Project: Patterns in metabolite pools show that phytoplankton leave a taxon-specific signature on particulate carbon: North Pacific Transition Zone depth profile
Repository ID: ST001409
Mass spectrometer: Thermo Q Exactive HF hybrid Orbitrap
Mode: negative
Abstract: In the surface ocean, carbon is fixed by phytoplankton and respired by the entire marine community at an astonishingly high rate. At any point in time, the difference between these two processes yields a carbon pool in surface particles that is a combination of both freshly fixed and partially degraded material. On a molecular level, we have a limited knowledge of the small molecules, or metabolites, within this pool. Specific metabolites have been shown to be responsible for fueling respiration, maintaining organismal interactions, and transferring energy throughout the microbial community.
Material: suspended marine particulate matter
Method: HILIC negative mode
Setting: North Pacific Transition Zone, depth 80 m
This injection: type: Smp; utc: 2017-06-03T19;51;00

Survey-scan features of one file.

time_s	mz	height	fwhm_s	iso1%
1075	60.870	5.6e5	8	-
1079	98.966	2.7e6	5	-
1081	60.983	9.9e5	9	-
1085	98.966	3.1e6	8	-
1085	60.870	5.2e5	7	-
1085	60.983	9.9e5	11	-
1086	132.056	6.5e5	7	-
1088	60.870	4.6e5	7	-
1091	125.899	5.2e5	93	-
1094	83.024	1.9e6	4	-
1094	109.040	1.5e6	8	-
1094	145.051	7.5e5	5	-
1094	68.013	6.6e5	5	-
1094	82.029	5.7e5	5	-
1094	136.051	5.5e5	5	-
1094	148.051	5.1e5	4	-
1094	92.024	4.9e5	12	-
1094	65.013	4.6e5	4	-
1094	163.062	4.3e5	6	-
1094	122.035	4.2e5	6	-
1097	60.870	6.2e5	14	-
1100	106.040	4.5e6	4	-
1100	107.035	2.0e6	4	-
1100	132.056	9.5e5	4	-
1100	91.029	8.9e5	4	-
1100	131.036	7.0e5	5	-
1100	134.035	5.0e5	4	-
1100	118.040	4.5e5	5	-
1103	60.967	1.5e6	9	-
1103	134.981	9.4e5	106	-
1103	92.959	6.1e5	60	-
1108	60.983	7.3e5	7	-
1114	61.017	1.4e6	10	-
1114	60.967	1.7e6	12	-
1116	98.966	2.7e6	9	-
1120	60.983	9.2e5	14	-
1124	106.040	2.9e6	10	-
1124	60.967	1.8e6	5	-
1124	61.018	7.1e5	14	-
1125	98.966	2.6e6	12	-
1126	94.980	7.5e5	250	-
1131	61.002	6.8e5	5	-
1132	90.970	1.8e6	111	-
1133	133.984	7.9e5	109	-
1133	60.983	1.0e6	13	-
1134	145.051	4.6e5	21	-
1135	106.040	2.6e6	22	-
1139	60.870	6.4e5	6	-
1139	148.961	4.9e5	168	-
1142	60.983	9.5e5	8	-
1144	98.966	3.0e6	14	-
1145	62.996	7.1e6	425	-
1148	60.967	1.8e6	17	-
1149	61.017	6.3e5	23	-
1150	60.870	5.8e5	9	-
1153	60.983	1.1e6	10	-
1153	61.001	9.2e5	8	-
1154	60.870	5.6e5	14	-
1156	60.983	1.0e6	8	-
1157	61.995	9.8e6	436	-
1157	98.966	2.1e6	20	-
1157	90.970	1.8e6	7	-
1160	106.040	2.7e6	12	-
1161	60.008	2.4e6	128	-
1161	134.981	1.0e6	11	-
1164	80.964	1.5e6	54	-
1165	83.024	1.1e6	7	-
1165	61.017	6.2e5	8	-
1166	90.970	1.8e6	18	-
1168	60.983	1.1e6	10	-
1169	98.966	2.0e6	11	-
1173	60.967	1.7e6	5	-
1173	125.899	5.1e5	82	-
1174	60.983	9.8e5	12	-
1176	60.870	5.6e5	14	-
1181	145.051	4.9e5	10	-
1182	106.040	3.1e6	10	-
1182	107.035	1.1e6	11	-
1182	132.056	7.6e5	10	-
1188	98.966	2.8e6	18	-
1190	61.017	1.5e6	12	-
1192	114.935	8.6e5	214	-
1194	60.983	7.9e5	10	-
1195	60.967	1.6e6	7	-
1197	135.944	5.3e5	192	-
1199	98.966	1.6e6	5	-
1202	60.983	9.8e5	30	-
1208	98.966	1.9e6	13	-
1215	60.983	9.9e5	13	-
1216	60.008	2.1e6	30	-
1218	61.018	5.5e5	4	-
1222	60.870	7.1e5	12	-
1226	106.040	4.8e6	17	-
1226	107.035	1.7e6	19	-
1226	109.040	1.7e6	18	6
1226	60.983	1.0e6	16	-
1226	132.056	9.8e5	18	-
1226	145.051	7.0e5	19	-
1226	148.051	5.8e5	4	-
1226	92.024	4.9e5	5	-
1226	131.036	4.6e5	17	-
1226	82.029	4.5e5	4	-
1226	122.035	4.5e5	17	-
1226	134.035	4.4e5	19	-
1227	98.966	2.0e6	36	-
1229	76.990	1.5e6	313	-
1231	60.870	5.5e5	18	-
1232	60.967	1.3e6	7	-
1233	83.024	1.4e6	8	-
1233	68.013	6.9e5	6	-
1233	136.051	5.0e5	12	-
1237	61.002	5.2e5	7	-
1241	90.970	1.9e6	89	-
1241	60.967	1.4e6	8	-
1241	61.017	1.1e6	14	-
1242	61.018	5.6e5	23	-
1247	60.983	9.6e5	13	-
1250	106.040	3.6e6	14	-
1251	60.967	1.4e6	5	-
1258	76.990	1.5e6	38	-
1258	132.984	3.4e6	316	-
1263	60.983	1.2e6	12	-
1266	74.993	1.0e7	396	-
1266	61.017	1.2e6	5	-
1268	106.040	4.2e6	6	-
1268	92.024	4.5e5	6	-
1270	90.970	1.9e6	43	-
1270	148.961	5.1e5	72	-
1271	60.983	1.1e6	10	-
1273	98.966	1.7e6	53	-
1277	60.008	2.3e6	77	-
1279	61.017	1.3e6	8	-
1282	83.024	2.4e6	4	-
1282	68.013	1.1e6	4	-
1282	136.051	7.0e5	4	-
1282	92.024	6.3e5	7	-
1282	163.062	4.7e5	6	-
1282	107.024	4.5e5	4	-
1284	60.967	1.7e6	5	-
1285	61.017	1.2e6	5	-
1285	60.870	5.3e5	10	-
1289	60.967	1.5e6	4	-
1293	60.983	1.1e6	15	-
1293	60.870	6.4e5	12	-
1299	60.983	9.2e5	9	-
1304	60.967	4.3e5	12	-
1305	98.966	2.0e6	15	-
1311	61.017	1.3e6	11	-
1311	60.983	1.0e6	8	-
1312	90.970	1.9e6	10	-
1315	60.983	1.1e6	5	-
